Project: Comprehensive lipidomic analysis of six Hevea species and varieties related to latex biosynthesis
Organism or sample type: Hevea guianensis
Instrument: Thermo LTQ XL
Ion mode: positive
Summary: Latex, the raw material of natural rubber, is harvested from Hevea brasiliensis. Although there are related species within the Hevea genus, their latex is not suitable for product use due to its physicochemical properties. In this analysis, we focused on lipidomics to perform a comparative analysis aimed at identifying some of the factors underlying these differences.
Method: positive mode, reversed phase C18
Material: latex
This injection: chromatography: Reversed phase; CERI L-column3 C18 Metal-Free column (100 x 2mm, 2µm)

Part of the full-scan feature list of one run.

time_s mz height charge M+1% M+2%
1991 503.1 2.7e3 - - -
1993 341.1 3.9e3 - - -
1994 221.1 4.4e3 - - -
1996 355.1 7.5e3 - - -
1996 299.1 4.5e3 - - -
2000 219.2 1.8e3 - - -
2001 282.9 3.4e3 - - -
2002 401.1 2.8e3 - - -
2003 221.1 4.0e3 - - -
2004 255.9 3.2e3 - - -
2011 503.1 3.1e3 - - -
2011 299.1 5.0e3 - - -
2014 281.1 2.5e3 - - -
2016 341.1 4.2e3 - - -
2017 382.0 1.8e3 - - -
2018 221.1 3.3e3 - - -
2018 219.2 2.3e3 - - -
2019 281.1 3.9e3 - - -
2021 503.1 3.0e3 - - -
2022 221.1 3.4e3 - - -
2022 341.1 3.3e3 - - -
2025 299.1 5.3e3 - - -
2031 341.1 4.1e3 - - -
2033 429.1 3.9e3 - - -
2033 503.1 3.1e3 - - -
2033 203.1 1.5e3 - - -
2035 282.9 2.9e3 - - -
2037 1146.6 3.1e3 - - -
2037 299.1 4.7e3 - - -
2039 341.1 3.5e3 - - -
2040 221.1 3.9e3 - - -
2044 401.1 1.9e3 - - -
2046 341.1 3.4e3 - - -
2055 221.1 3.5e3 - - -
2055 222.3 1.4e3 - - -
2055 341.1 3.8e3 - - -
2055 503.1 2.9e3 - - -
2055 281.1 1.9e3 - - -
2061 1303.3 1.8e3 - - -
2063 341.1 3.3e3 - - -
